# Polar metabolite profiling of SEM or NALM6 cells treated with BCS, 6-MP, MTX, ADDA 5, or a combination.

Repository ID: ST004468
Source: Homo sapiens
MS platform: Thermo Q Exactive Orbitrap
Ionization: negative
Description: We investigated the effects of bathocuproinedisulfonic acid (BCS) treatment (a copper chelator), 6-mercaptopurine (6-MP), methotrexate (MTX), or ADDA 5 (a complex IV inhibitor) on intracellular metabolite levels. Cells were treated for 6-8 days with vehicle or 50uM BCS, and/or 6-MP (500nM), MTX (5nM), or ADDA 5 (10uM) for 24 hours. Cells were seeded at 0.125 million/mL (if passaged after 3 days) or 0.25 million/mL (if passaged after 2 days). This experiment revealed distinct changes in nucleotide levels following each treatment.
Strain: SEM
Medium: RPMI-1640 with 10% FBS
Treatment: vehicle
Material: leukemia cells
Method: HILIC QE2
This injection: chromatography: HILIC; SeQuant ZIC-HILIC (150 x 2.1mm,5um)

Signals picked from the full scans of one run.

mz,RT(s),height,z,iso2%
394.966,645,1.7e7,1,8
257.981,645,4.3e6,1,12
306.986,645,2.6e6,1,9
393.012,649,4.1e6,1,-
377.017,649,2.6e6,1,-
105.020,649,2.0e7,1,1
179.057,649,1.4e7,1,1
395.028,649,2.8e6,1,4
363.002,649,2.7e6,1,4
177.005,649,2.5e6,1,-
133.016,651,1.3e7,1,1
395.969,657,2.3e6,-,-
306.986,658,3.4e6,1,9
257.981,658,3.1e6,1,16
94.981,660,2.7e6,-,-
263.475,669,5.2e6,2,-
135.031,670,3.2e8,1,1
423.023,670,9.3e7,1,4
207.015,670,5.1e7,1,2
422.027,670,2.4e7,-,-
505.989,670,1.6e7,1,3
136.034,670,1.4e7,-,-
527.958,670,5.6e6,1,15
75.009,670,5.5e6,-,-
565.049,670,5.1e6,1,6
735.982,670,3.0e6,1,-
426.021,670,2.4e6,-,-
111.010,670,2.3e6,-,-
456.993,671,2.8e6,-,-
94.981,671,2.8e6,-,-
94.981,676,2.8e6,-,-
394.966,680,2.0e7,1,8
306.986,680,3.6e6,1,9
257.981,680,3.0e6,1,18
422.039,695,2.9e6,1,-
128.000,697,2.5e6,1,-
335.007,698,4.6e6,-,-
119.000,698,1.0e7,1,1
94.981,706,2.8e6,-,-
425.039,708,8.4e6,1,-
88.988,710,2.6e6,-,-
165.042,713,7.5e7,1,1
209.031,713,2.8e7,1,2
427.054,713,1.3e7,1,4
426.058,713,3.2e6,-,-
88.988,718,4.9e7,-,-
307.012,718,8.8e6,1,3
220.940,719,7.8e6,1,4
148.956,721,4.6e6,-,-
298.917,722,3.5e6,-,-
88.988,727,3.6e7,-,-
96.960,727,2.4e6,-,-
205.000,730,7.3e6,1,2
482.962,736,3.8e6,1,4
96.960,737,4.4e6,-,-
94.981,739,2.5e6,-,-
154.016,742,1.1e7,1,1
191.021,746,5.3e6,1,1
207.015,749,3.4e6,1,2
94.981,755,2.6e6,-,-
94.981,764,3.0e6,-,-
124.000,766,1.1e7,-,-
197.987,767,2.3e8,1,5
153.998,767,7.9e7,1,-
152.990,767,4.6e6,1,13
394.965,769,2.0e7,1,8
135.031,769,1.8e7,-,-
425.038,769,5.6e6,-,-
257.981,769,5.2e6,1,16
306.985,769,4.9e6,1,7
122.992,769,3.0e6,-,-
106.997,770,7.1e6,-,-
155.994,770,3.7e6,1,-
116.984,770,3.6e6,-,-
213.982,775,5.9e6,-,-
116.984,791,1.9e7,1,-
361.042,799,3.5e6,1,3
189.005,808,8.7e6,1,1
347.026,814,4.1e6,1,3
198.005,819,4.8e6,-,-
127.005,830,3.7e6,1,1
94.981,837,2.5e6,-,-
320.063,840,7.7e6,1,2
302.052,840,6.2e6,1,2
289.020,851,4.9e6,1,2
173.105,885,2.9e6,1,-
94.981,891,2.4e6,-,-
410.960,954,1.3e7,1,8
100.986,1112,3.8e6,1,-
930.693,1122,5.2e6,1,-
632.795,1122,3.4e6,1,-
229.936,1122,2.5e6,-,-
268.924,1124,3.5e7,-,-
685.778,1124,3.1e6,-,-
367.882,1124,1.9e7,-,-
824.728,1124,9.3e6,1,-
202.953,1124,3.3e6,-,-
145.985,1124,3.2e6,-,-
204.971,1124,2.9e6,-,-
228.932,1125,1.0e8,-,-
334.896,1125,6.3e7,-,-
294.904,1125,5.3e7,1,2
440.861,1125,2.9e7,1,-
612.799,1125,1.6e7,1,-
162.961,1125,1.1e8,-,-
400.868,1125,6.8e7,1,2
347.886,1125,2.1e7,-,-
718.763,1125,5.9e6,1,3
166.958,1125,5.6e6,-,-
665.780,1125,3.2e6,-,-
314.900,1125,2.5e6,-,-
771.747,1125,2.5e6,1,-
546.825,1127,9.9e6,1,-
100.986,1127,5.6e6,-,-
140.980,1127,2.6e6,-,-
270.942,1127,2.3e6,-,-
506.832,1128,1.7e7,-,-
559.816,1128,3.2e6,-,-
122.969,1128,4.1e7,-,-
188.940,1128,3.8e7,1,1
738.759,1130,2.7e6,1,-
335.900,1131,2.4e6,-,-
244.906,1159,2.4e6,-,-
204.914,1161,3.1e6,1,7
138.943,1168,2.9e6,-,-
220.888,1171,3.7e6,1,15
116.961,1174,4.7e6,-,-
236.862,1176,2.9e6,-,-
